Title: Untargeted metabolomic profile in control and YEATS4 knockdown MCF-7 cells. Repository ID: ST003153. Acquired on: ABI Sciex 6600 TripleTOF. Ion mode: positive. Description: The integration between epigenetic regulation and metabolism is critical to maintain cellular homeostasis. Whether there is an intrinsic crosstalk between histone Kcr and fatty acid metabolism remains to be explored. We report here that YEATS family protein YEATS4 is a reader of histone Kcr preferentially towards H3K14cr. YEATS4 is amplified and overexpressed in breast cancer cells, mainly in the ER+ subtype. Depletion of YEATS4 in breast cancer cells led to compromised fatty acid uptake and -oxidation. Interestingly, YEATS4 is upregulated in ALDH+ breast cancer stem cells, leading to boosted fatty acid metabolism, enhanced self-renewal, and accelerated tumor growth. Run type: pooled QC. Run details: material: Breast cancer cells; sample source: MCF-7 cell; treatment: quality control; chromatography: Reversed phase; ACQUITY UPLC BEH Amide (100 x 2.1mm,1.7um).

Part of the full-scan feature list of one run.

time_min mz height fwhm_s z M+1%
0.73 621.513 1.2e4 3 1 45
0.73 180.108 6.1e3 3 - -
0.73 798.568 5.8e3 3 - -
0.73 310.213 5.5e3 6 - -
0.73 191.088 4.4e3 2 - -
0.73 629.571 4.1e3 4 - -
0.73 595.495 3.9e3 4 1 36
0.73 174.084 3.7e3 6 - -
0.73 647.531 3.7e3 4 1 58
0.73 571.492 3.3e3 6 - -
0.73 88.078 2.9e3 6 - -
0.73 441.322 2.5e3 3 - -
0.73 611.531 2.3e3 4 - -
0.73 679.591 1.8e3 6 - -
0.73 613.543 1.8e3 4 - -
0.73 91.056 1.7e3 2 - -
0.74 561.511 1.2e4 3 1 35
0.74 769.531 1.2e4 3 1 44
0.74 721.533 6.7e3 6 1 55
0.74 100.078 4.7e3 7 - -
0.74 752.576 3.2e3 4 - -
0.74 545.478 2.6e3 4 - -
0.74 587.529 2.6e3 2 - -
0.74 734.563 2.4e3 6 - -
0.74 458.350 2.3e3 3 - -
0.74 572.497 2.2e3 4 - -
0.74 493.314 2.0e3 4 - -
0.75 535.493 9.0e3 2 - -
0.75 743.515 7.2e3 2 - -
0.75 383.278 5.5e3 3 - -
0.75 146.064 4.8e3 3 - -
0.75 732.549 2.4e3 6 - -
0.76 208.177 1.1e4 4 - -
0.76 81.046 3.9e3 3 - -
0.76 84.047 3.3e3 2 - -
0.77 304.296 6.6e3 2 - -
0.77 134.084 4.9e3 3 - -
0.77 116.074 3.9e3 3 - -
0.79 1031.886 3.9e3 2 - -
0.79 256.271 3.9e3 2 - -
0.79 851.671 2.8e3 4 1 77
0.80 831.605 1.1e4 5 - -
0.80 689.523 1.0e4 6 - -
0.80 714.536 9.0e3 8 1 58
0.80 815.666 8.8e3 6 - -
0.80 730.331 8.5e3 6 - -
0.80 848.651 8.5e3 4 - -
0.80 818.601 7.8e3 5 1 66
0.80 802.569 7.5e3 4 1 59
0.80 712.521 7.2e3 4 1 65
0.80 889.686 7.1e3 3 - -
0.80 891.704 6.4e3 3 1 45
0.80 828.587 6.3e3 4 1 67
0.80 756.271 6.0e3 8 1 56
0.80 799.636 5.3e3 7 - -
0.80 855.605 5.3e3 4 - -
0.80 801.653 5.2e3 7 - -
0.80 883.639 4.9e3 3 - -
0.80 710.506 4.3e3 4 1 47
0.80 662.498 4.2e3 4 1 48
0.80 728.320 3.9e3 6 1 60
0.80 362.340 3.7e3 3 - -
0.80 703.386 3.7e3 3 - -
0.80 840.680 3.0e3 5 - -
0.80 847.636 2.8e3 4 - -
0.80 724.519 2.6e3 3 1 48
0.80 826.566 2.6e3 4 - -
0.80 876.687 2.2e3 4 1 44
0.80 490.309 2.0e3 5 - -
0.80 916.710 2.0e3 3 1 50
0.80 778.180 1.6e3 6 - -
0.80 804.122 1.6e3 8 - -
0.81 246.252 1.3e4 3 1 18
0.81 700.517 1.2e4 3 1 67
0.81 290.279 1.0e4 4 1 25
0.81 664.517 5.8e3 3 1 57
0.81 806.127 2.8e3 4 - -
0.81 840.673 2.7e3 7 - -
0.81 165.082 2.6e3 2 - -
0.81 825.654 2.4e3 7 - -
0.81 328.334 2.0e3 4 - -
0.81 674.503 2.0e3 3 - -
0.81 742.285 1.5e3 4 - -
0.82 650.504 5.9e3 4 - -
0.82 866.695 2.9e3 4 1 55
0.82 310.322 1.6e3 6 - -
0.83 776.637 5.6e3 7 - -
0.83 169.139 2.1e3 7 - -
0.83 627.556 1.9e3 22 - -
0.84 78.035 9.0e3 3 - -
0.84 96.047 4.0e3 3 - -
0.84 122.689 2.8e3 4 - -
0.84 105.047 2.6e3 5 - -
0.84 106.031 2.6e3 6 - -
0.86 393.301 2.5e3 12 - -
0.86 280.274 2.1e3 9 - -
0.87 376.273 2.7e3 10 1 17
0.87 158.159 1.7e3 8 - -
0.87 268.275 1.7e3 5 - -
0.87 844.615 1.5e3 6 - -
0.88 217.114 3.6e3 19 - -
0.89 218.220 8.3e3 7 1 23
0.89 339.304 2.4e3 8 1 36
0.90 218.218 8.6e3 6 1 23
0.90 339.301 2.8e3 8 - -
0.91 262.247 5.7e3 5 - -
0.91 536.186 5.5e3 38 - -
0.91 79.023 2.6e3 9 - -
0.91 256.188 2.3e3 7 - -
0.92 108.058 4.8e3 18 - -
0.92 146.064 1.5e3 10 - -
0.93 205.092 8.7e3 8 1 16
0.93 130.069 6.7e3 10 - -
0.93 133.090 3.9e3 18 - -
0.93 256.184 2.8e3 6 - -
0.93 261.140 1.8e3 10 - -
0.93 306.273 1.7e3 5 - -
0.93 663.481 1.6e3 14 - -
0.93 649.542 1.5e3 11 - -
0.94 74.062 2.4e3 27 - -
0.94 177.118 1.6e3 17 - -
0.98 150.031 1.5e3 34 - -
0.99 258.231 1.9e3 5 - -
0.99 280.171 1.9e3 8 - -
1.01 300.213 1.3e4 6 - -
1.01 88.078 1.8e3 12 - -
1.02 330.350 1.6e3 7 - -
1.03 371.329 2.3e3 22 - -
1.04 316.332 1.7e3 5 - -
1.06 206.145 2.1e3 17 - -
1.06 728.331 1.5e3 5 - -
1.07 175.091 3.4e3 34 1 18
1.07 684.230 2.2e3 23 - -
1.07 750.540 2.1e3 9 - -
1.08 227.184 1.9e3 6 - -
1.09 151.101 6.1e3 13 1 8
1.10 288.300 5.2e3 6 1 16
1.11 120.069 2.9e3 11 - -
1.13 344.241 1.5e4 9 1 17
1.13 327.213 9.0e3 7 1 15
1.17 318.311 4.0e3 6 1 18
1.17 296.146 2.1e3 3 1 31
1.17 355.079 2.0e3 3 - -
1.17 595.496 2.0e3 16 - -
1.18 290.282 2.5e3 12 - -
1.18 702.382 1.8e3 5 - -
1.18 281.118 1.6e3 13 - -
1.18 122.100 1.5e3 17 - -
1.21 70.067 9.5e3 9 - -
1.21 240.160 3.2e3 12 1 26
1.21 829.605 2.1e3 23 - -
1.22 388.269 1.3e4 8 - -
1.22 246.251 2.5e3 6 - -
1.23 371.240 2.6e3 7 - -
1.23 290.279 2.5e3 14 - -
1.23 750.615 1.6e3 7 - -
1.27 712.520 4.9e3 36 - -
1.28 603.558 4.7e3 13 - -
1.28 830.608 2.4e3 23 - -
1.28 803.579 1.8e3 15 - -
1.28 822.633 1.6e3 8 - -
1.28 280.173 1.5e3 18 - -
1.31 743.572 7.1e3 35 - -
1.31 829.605 2.6e3 16 - -
1.31 371.330 2.6e3 14 - -
1.31 601.542 2.0e3 22 1 39
1.31 251.195 1.6e3 8 - -
1.31 573.509 1.6e3 4 - -
1.32 301.219 1.5e3 8 - -
1.34 432.297 8.7e3 10 1 24
1.34 218.220 4.0e3 5 - -
1.34 327.020 1.7e3 15 - -
1.34 550.517 1.6e3 5 1 50
1.35 205.093 9.2e3 48 - -
1.36 604.562 2.2e3 13 - -
1.36 328.216 2.1e3 4 - -
1.36 803.588 2.1e3 10 - -
1.36 777.622 2.0e3 9 - -
1.36 816.627 1.9e3 5 - -
1.36 702.388 1.8e3 8 - -
1.36 329.021 1.7e3 3 - -
1.36 701.518 1.6e3 7 - -
1.36 539.183 1.5e3 5 - -
1.37 577.541 9.2e3 6 1 30
1.37 163.128 3.3e3 14 - -
1.37 728.319 2.9e3 6 - -
1.37 611.208 2.8e3 42 - -
1.37 731.331 2.0e3 5 - -
1.37 831.620 1.9e3 5 - -
1.37 550.512 1.7e3 9 - -
1.37 754.256 1.6e3 13 - -
1.37 251.106 1.5e3 3 - -
1.39 576.529 3.9e3 29 - -
1.39 803.601 1.8e3 3 - -
1.40 573.511 1.9e3 17 - -
1.40 703.387 1.5e3 5 - -
1.40 262.245 1.5e3 2 - -
1.40 715.539 5.8e3 22 - -
1.40 796.558 2.6e3 14 1 74
1.40 797.565 2.3e3 7 - -
1.40 612.207 2.0e3 50 - -
1.40 575.526 1.0e4 13 - -
1.40 549.509 4.2e3 7 - -
1.40 339.307 2.7e3 3 - -
1.40 757.269 2.6e3 10 - -
1.40 702.368 2.4e3 2 - -
1.40 173.077 1.6e3 10 - -
1.40 237.205 1.5e3 13 - -
1.41 345.242 2.6e3 8 1 31
1.41 838.654 2.0e3 13 - -
1.41 801.582 2.0e3 10 - -
1.41 147.081 2.0e3 10 - -
1.41 815.626 2.0e3 14 - -
1.41 798.626 1.9e3 4 - -
1.41 793.600 1.6e3 6 - -
1.41 548.494 1.5e3 5 - -
1.42 730.331 6.5e3 19 - -
1.42 764.553 6.0e3 10 - -
1.42 124.090 3.1e3 17 - -
1.42 776.615 2.8e3 4 - -
1.42 88.078 1.8e3 15 - -
1.42 711.511 1.6e3 13 - -
1.42 727.539 4.6e3 21 - -
1.45 298.357 2.3e3 13 - -
1.45 477.327 2.1e3 9 1 31
1.45 211.115 1.9e3 2 - -
1.45 272.306 1.9e3 6 - -
1.45 625.547 1.6e3 16 - -
1.47 549.513 2.2e3 5 - -
1.47 813.651 2.1e3 6 - -
1.48 736.600 1.5e4 17 - -
1.48 302.317 7.0e3 13 1 28
1.48 728.319 4.6e3 14 - -
1.48 829.597 3.3e3 4 - -
1.48 803.586 2.7e3 15 - -
1.48 309.149 2.4e3 10 - -
1.48 685.234 1.9e3 9 - -
1.49 756.264 2.1e3 4 1 57
1.52 72.082 1.7e3 8 - -
1.53 714.536 1.0e4 29 - -
1.53 244.272 4.4e3 11 1 22
1.53 135.059 3.1e3 12 - -
1.54 801.572 2.1e3 9 - -
1.55 153.070 9.3e3 11 1 10
1.55 107.063 3.3e3 10 - -
1.56 729.322 2.1e3 18 - -
1.56 114.094 2.0e3 11 - -
1.56 521.358 1.7e3 9 - -
1.56 684.239 1.6e3 4 - -
1.57 84.046 2.9e3 16 - -
1.57 371.240 2.9e3 7 - -
1.58 388.269 1.1e4 11 1 20
1.60 729.556 1.1e4 31 - -
1.60 202.187 4.3e3 4 - -
1.60 548.496 3.7e3 12 - -
1.60 770.542 3.6e3 7 1 57
1.60 737.607 2.5e3 10 - -
1.60 550.517 1.6e3 10 - -
1.60 601.544 1.5e3 7 1 51
1.61 702.389 6.4e3 10 - -
1.61 184.079 6.3e3 30 - -
1.61 779.577 1.9e3 12 - -
1.61 864.688 1.5e3 15 - -
1.63 722.590 8.7e3 28 1 28
1.63 300.301 7.3e3 4 - -
1.63 282.289 6.3e3 8 1 23
1.63 157.081 2.3e3 3 - -
1.64 549.509 3.3e3 23 - -
1.64 674.504 2.7e3 13 1 38
1.64 802.635 2.4e3 9 - -
1.64 603.565 1.6e3 6 - -
1.65 74.062 1.1e4 6 - -
1.65 144.070 1.0e4 10 - -
1.65 547.493 6.2e3 15 - -
1.65 650.498 3.9e3 7 1 49
1.65 703.386 3.4e3 8 - -
1.65 684.231 2.5e3 36 1 70
1.65 724.522 1.8e3 19 - -
1.66 536.186 6.0e3 39 - -
1.66 161.097 5.3e3 10 1 18
1.66 610.209 4.6e3 36 - -
1.66 537.187 3.6e3 78 - -
1.66 327.022 2.9e3 23 - -
1.66 521.478 2.0e3 14 1 51
1.66 269.169 1.7e3 9 - -
1.67 250.103 1.4e4 7 1 14
1.67 665.515 2.5e3 4 - -
1.67 329.017 1.9e3 28 - -
1.67 415.275 1.6e3 8 - -
1.69 432.297 1.0e4 7 1 26
1.69 710.576 3.0e3 7 - -
1.71 61.041 2.5e3 5 - -
1.72 710.507 1.9e3 9 - -
1.72 660.489 1.6e3 15 - -
1.73 86.062 2.4e3 3 - -
1.74 246.161 9.1e3 11 1 17
1.74 662.502 8.8e3 14 1 45
1.74 151.063 5.8e3 17 - -
1.75 83.062 2.7e3 14 - -
1.75 304.298 1.5e3 6 - -
1.76 206.096 1.8e3 25 - -
1.76 282.129 1.8e3 8 1 26
1.76 686.229 1.6e3 25 1 49
1.77 217.114 3.4e3 35 - -
1.77 698.507 2.3e3 9 1 55
1.77 80.052 1.6e3 4 - -
1.78 664.519 9.6e3 11 1 49
1.78 290.279 4.3e3 17 1 26
1.78 107.052 3.8e3 25 - -
1.78 100.078 3.5e3 20 - -
1.78 340.272 2.9e3 19 - -
1.78 112.054 2.3e3 20 - -
1.78 144.085 1.5e3 14 - -
1.79 267.155 1.0e4 11 1 13
1.79 205.093 9.1e3 32 - -
1.79 476.325 6.3e3 8 1 28
1.79 122.063 4.2e3 22 - -
1.79 778.626 3.8e3 4 - -
1.79 285.109 3.0e3 13 - -
1.79 146.065 2.4e3 21 - -
1.79 798.598 2.2e3 15 - -
1.79 280.172 1.9e3 24 - -
1.79 730.324 1.9e3 6 - -
1.79 99.058 1.8e3 3 - -
1.80 218.100 8.0e3 25 1 19
1.80 145.080 5.3e3 19 - -
1.80 611.210 2.6e3 35 - -
1.80 371.329 2.2e3 32 1 37
1.80 648.485 1.8e3 9 - -
1.80 253.117 1.7e3 13 - -
1.80 221.099 1.6e3 19 - -
1.80 824.614 1.6e3 11 - -
1.80 737.528 1.5e3 4 - -
1.81 310.213 2.9e3 15 - -
1.81 314.354 2.5e3 7 - -
1.81 328.222 1.8e3 6 - -
1.81 313.196 1.5e3 11 - -
1.82 130.069 1.3e4 26 1 16
1.82 279.169 8.4e3 32 - -
1.82 167.087 7.4e3 18 - -
1.82 802.628 2.9e3 17 - -
1.82 368.439 2.2e3 7 1 41
1.82 94.068 2.1e3 24 - -
1.83 313.200 1.6e3 8 - -
1.86 108.058 5.1e3 20 - -
1.86 116.074 2.3e3 8 - -
1.86 252.117 1.5e3 4 - -
1.88 298.357 5.2e3 5 1 23
1.88 312.373 3.3e3 6 1 26
1.88 304.311 2.6e3 6 - -
1.89 520.352 4.6e3 9 - -
1.89 359.250 1.9e3 17 - -
1.89 803.633 1.6e3 13 - -
1.91 284.342 5.0e3 4 1 23
1.91 286.320 3.4e3 6 1 25
1.91 157.081 3.4e3 20 - -
1.91 83.012 2.5e3 20 - -
1.91 378.201 1.9e3 12 1 27
1.91 830.605 1.8e3 6 - -
1.91 346.345 1.6e3 12 - -
1.91 360.190 1.6e3 11 - -
1.92 81.047 4.6e3 31 - -
1.92 272.306 1.6e3 7 1 21
1.93 180.180 2.2e3 6 - -
1.93 198.192 1.8e3 9 1 20
1.94 111.058 1.1e4 34 - -
1.94 256.309 8.9e3 4 1 19
1.94 208.177 7.6e3 15 1 17
1.94 247.102 1.7e3 12 - -
1.97 564.380 3.7e3 6 - -
1.97 452.240 2.4e3 10 - -
1.99 749.585 5.2e3 17 - -
1.99 137.050 2.4e3 8 - -
2.01 318.312 1.0e4 10 1 19
2.01 936.691 1.6e3 5 1 77
2.02 750.595 1.1e4 17 1 41
2.02 912.686 9.6e3 3 1 55
2.02 266.098 5.1e3 10 - -
2.02 908.655 4.9e3 3 1 74
2.02 910.668 4.8e3 4 1 55
2.02 938.702 2.8e3 4 1 57
2.02 284.308 1.9e3 8 - -
2.03 886.666 1.0e4 4 1 44
2.04 302.316 7.5e3 3 1 18
2.04 882.638 4.3e3 4 1 60
2.05 888.685 6.8e3 4 1 60
2.05 858.634 5.7e3 6 1 47
2.05 263.094 5.1e3 10 1 16
2.05 856.618 4.8e3 6 1 61
2.05 854.606 4.7e3 5 1 55
2.05 846.634 2.9e3 3 1 68
2.06 415.271 1.4e4 8 1 24
2.06 890.702 1.3e4 4 1 42
2.06 822.632 1.2e4 5 1 55
2.06 722.563 5.6e3 20 1 45
2.06 171.154 3.4e3 5 - -
2.06 650.464 2.0e3 7 - -
2.06 876.682 1.7e3 4 1 63
2.07 820.619 1.0e4 5 1 63
2.07 848.650 6.1e3 4 1 54
